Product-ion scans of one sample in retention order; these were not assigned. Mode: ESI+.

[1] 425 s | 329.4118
strong (>30%): 311.180 293.146
medium (5-30%): 273.109 312.180 187.177 147.088 247.055 251.139 189.073 294.159

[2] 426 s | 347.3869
strong (>30%): 329.159
medium (5-30%): 330.172 311.189
weak (<5%): 312.117

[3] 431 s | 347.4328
strong (>30%): 329.163
medium (5-30%): 330.171 311.185
weak (<5%): 221.059 189.131 293.167

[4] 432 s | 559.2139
strong (>30%): 541.061 542.046
medium (5-30%): 323.027 497.090 515.108 469.110 513.110 531.062 543.037
weak (<5%): 514.040

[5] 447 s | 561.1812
strong (>30%): 525.032 543.013 515.037 497.049 341.017
medium (5-30%): 516.047 544.018 526.028 501.060 498.037

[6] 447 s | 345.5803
strong (>30%): 329.209 327.137 287.133
medium (5-30%): 328.127 309.139 311.148 187.117 221.065 185.083 203.099

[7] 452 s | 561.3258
strong (>30%): 515.040 543.024 525.036 497.061 341.018 526.055
medium (5-30%): 543.998 516.062 501.051 499.071

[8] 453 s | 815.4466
strong (>30%): 324.977
medium (5-30%): 279.001 797.063 326.005 787.050 768.993 771.065
weak (<5%): 250.981 798.063 566.967

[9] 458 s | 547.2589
strong (>30%): 275.000 528.997
medium (5-30%): 273.017 529.999 217.013 510.980 461.058 276.067 483.010 469.070

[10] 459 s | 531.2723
strong (>30%): 487.100 259.019 488.101
medium (5-30%): 273.016 513.068 485.081 445.083 217.017 260.024 514.022

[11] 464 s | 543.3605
strong (>30%): 245.026 299.013 525.042 515.047 296.971
medium (5-30%): 175.005 202.958 300.004 245.970 516.030

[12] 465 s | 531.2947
strong (>30%): 259.027 273.019
medium (5-30%): 487.076 513.054 217.046 445.062 260.017 485.031 273.994 514.060

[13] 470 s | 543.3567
strong (>30%): 244.993 298.991 524.993 515.013 202.997
medium (5-30%): 297.003 175.040 516.041 300.033 246.008

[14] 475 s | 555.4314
strong (>30%): 527.031 528.005
medium (5-30%): 469.055 483.083 437.038 451.042 511.050 512.095 438.041 529.000

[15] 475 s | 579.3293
strong (>30%): 543.016 561.014 497.024 532.974 499.062 481.065 219.058 544.007 562.088
medium (5-30%): 258.955

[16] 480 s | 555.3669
strong (>30%): 527.037
medium (5-30%): 527.992 483.043 437.047 469.088 451.053 511.039 513.058 441.054 529.032

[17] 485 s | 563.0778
strong (>30%): 545.050 546.022
medium (5-30%): 499.076 527.065
weak (<5%): 481.079 500.054 525.055 543.113 528.054

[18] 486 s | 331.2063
strong (>30%): 313.176 295.165
medium (5-30%): 311.185 314.165 189.137 296.192 293.123 191.128 312.201
weak (<5%): 221.072

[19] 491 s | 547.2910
strong (>30%): 483.038 529.013 501.019 461.065 511.016 325.019 275.020 484.004
medium (5-30%): 502.036 479.080

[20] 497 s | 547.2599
strong (>30%): 243.023 529.024 483.008 271.001 501.016 511.012 273.025 530.050
medium (5-30%): 461.064 259.011

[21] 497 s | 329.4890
strong (>30%): 311.146 293.173
medium (5-30%): 187.137 273.132 312.171 145.070 147.100 189.116 201.172 294.162

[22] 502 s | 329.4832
strong (>30%): 311.155 293.151 187.111
medium (5-30%): 312.135 273.131 189.142 247.089 251.156 255.101 147.089

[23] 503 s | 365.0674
strong (>30%): 329.192 197.024 347.166 215.058 223.066
medium (5-30%): 311.198 241.037 330.209 345.137 187.177

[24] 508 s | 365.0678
strong (>30%): 345.174 347.190 197.061 329.199 327.173
medium (5-30%): 309.171 223.083 215.062 346.129 328.126

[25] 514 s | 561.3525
strong (>30%): 542.998 497.082 499.052 525.057 544.045
medium (5-30%): 481.056 515.036 498.033 500.048 526.001

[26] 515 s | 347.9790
strong (>30%): 329.190 331.178 221.103 311.159
medium (5-30%): 313.219 293.187 203.105 330.197 185.086 223.081

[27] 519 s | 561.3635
strong (>30%): 543.031 497.040 499.051 525.036
medium (5-30%): 481.040 544.024 515.037 498.078 526.052 500.058

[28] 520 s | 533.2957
strong (>30%): 515.005 516.054
medium (5-30%): 497.046 453.055 469.067 517.096 489.092
weak (<5%): 471.094 470.065

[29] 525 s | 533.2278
strong (>30%): 515.037 516.005
medium (5-30%): 497.042 469.004 489.082 514.099 498.025 453.062 517.059 471.115

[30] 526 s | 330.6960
strong (>30%): 313.164 311.142 295.165
medium (5-30%): 293.155 189.144 187.131 191.144 221.057 312.117 203.139

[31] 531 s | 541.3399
strong (>30%): 499.012 513.006
medium (5-30%): 485.039 500.025 513.997 525.978 498.022 486.039 514.983
weak (<5%): 501.032

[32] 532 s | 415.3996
strong (>30%): 119.087 295.010 397.152
medium (5-30%): 133.058 247.054 276.956 281.025 150.992 252.197 295.835

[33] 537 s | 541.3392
strong (>30%): 499.010 512.995
medium (5-30%): 500.030 485.036 513.990 525.988 523.040 486.070 498.013 471.014

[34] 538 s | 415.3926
strong (>30%): 119.077 397.177
medium (5-30%): 295.036 277.063 133.061 120.021 398.173 383.227 399.205 209.038

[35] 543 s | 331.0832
strong (>30%): 313.194 295.176
medium (5-30%): 189.161 314.149 191.134 311.212 187.119 253.158 296.158 221.099

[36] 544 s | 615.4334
strong (>30%): 598.026 597.190 599.008 287.037
medium (5-30%): 595.210 579.168 596.172 376.022 580.172 285.014

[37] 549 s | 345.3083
strong (>30%): 327.206 295.178 313.160
medium (5-30%): 296.161 328.206 153.040 191.145 314.220 189.174 285.179

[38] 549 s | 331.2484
strong (>30%): 313.167 295.175
medium (5-30%): 191.146 314.152 189.133 311.211 221.073 187.117 203.134 296.131

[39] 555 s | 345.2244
strong (>30%): 325.169 327.167 311.166 295.194 293.190 283.174
medium (5-30%): 309.138 201.151 326.164 312.170

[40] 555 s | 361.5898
strong (>30%): 311.155 325.185 343.179 293.166
medium (5-30%): 329.161 312.154 283.206 326.184 251.185 265.196

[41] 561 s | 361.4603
strong (>30%): 311.187 325.170 343.181 329.151 293.156
medium (5-30%): 283.173 312.178 326.165 344.220 301.208

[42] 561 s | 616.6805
strong (>30%): 597.155 599.178 598.161 579.153
medium (5-30%): 580.199 581.046 600.157 569.152 329.170 201.109

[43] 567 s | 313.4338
strong (>30%): 295.176
medium (5-30%): 267.211 296.145 253.136 277.148 189.103 294.267 187.132 271.194 211.081

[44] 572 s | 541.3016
strong (>30%): 499.020 512.997 499.998
medium (5-30%): 485.040 514.026 525.974 486.020 498.011 515.062
weak (<5%): 500.984

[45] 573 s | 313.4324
strong (>30%): 295.159
medium (5-30%): 267.152 294.216 277.142 296.172 189.106 239.173 253.173 185.058 157.125

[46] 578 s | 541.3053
strong (>30%): 499.032 513.008 500.020
medium (5-30%): 485.044 514.027 525.979 523.034 525.043 498.039 486.028

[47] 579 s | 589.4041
strong (>30%): 571.078 572.065
medium (5-30%): 557.028 573.088
weak (<5%): 558.104 561.034 243.042

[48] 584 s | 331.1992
strong (>30%): 313.179 295.169
medium (5-30%): 314.166 189.145 296.138 203.134 191.134 277.178 221.088 201.131

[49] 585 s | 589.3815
strong (>30%): 571.069 572.062
medium (5-30%): 570.022 557.094 573.049
weak (<5%): 561.065 543.040 539.063 286.981 344.029

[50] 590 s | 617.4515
strong (>30%): 287.015 599.187
medium (5-30%): 331.202 409.046 600.197 601.251 581.167 288.004 411.046 393.056

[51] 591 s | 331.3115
strong (>30%): 313.157 295.189
medium (5-30%): 314.102 203.102 189.114 201.197 296.174 221.091 191.124 277.134

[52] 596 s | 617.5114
strong (>30%): 599.156 287.025 600.139 581.172
medium (5-30%): 409.068 601.191 598.261 331.220 411.052 582.172

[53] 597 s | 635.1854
strong (>30%): 617.180 599.173 615.182 287.002
medium (5-30%): 618.158 616.155 600.167 597.151 581.203 409.058

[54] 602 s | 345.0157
strong (>30%): 203.135 267.154 327.189 285.164 155.044 187.124 243.139 225.141 295.126 241.166

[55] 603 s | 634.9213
strong (>30%): 615.171 617.168 599.195 616.192
medium (5-30%): 597.177 287.018 413.053 395.028 618.161 598.208

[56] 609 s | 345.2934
strong (>30%): 327.193 203.118 267.162 313.192 155.043 285.142 243.145 187.094 328.235 295.160

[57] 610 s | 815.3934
strong (>30%): 797.186 798.124 524.109
medium (5-30%): 796.200 506.116 525.128 507.141 795.187 780.159 779.188

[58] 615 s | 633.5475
strong (>30%): 615.158 395.040 616.196
medium (5-30%): 413.039 617.171 597.191 203.153 599.208 369.089 387.072

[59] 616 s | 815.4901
strong (>30%): 797.135 524.119 798.116
medium (5-30%): 506.095 525.099 796.181 799.079 507.112 795.130 780.128

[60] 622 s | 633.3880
strong (>30%): 615.180
medium (5-30%): 614.085 616.132 597.191 395.014 413.069 617.213 596.216 414.037 598.185

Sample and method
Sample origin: Fungi
Instrument: amaZon X
Preparation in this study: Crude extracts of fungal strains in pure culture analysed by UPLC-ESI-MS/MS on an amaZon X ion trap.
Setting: root endosphere isolate
Method: UPLC-ESI-MS/MS, amaZon X
Material: crude extract of pure fungal culture
Dataset: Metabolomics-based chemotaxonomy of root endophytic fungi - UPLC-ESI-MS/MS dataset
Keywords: Endophytes, Fungi
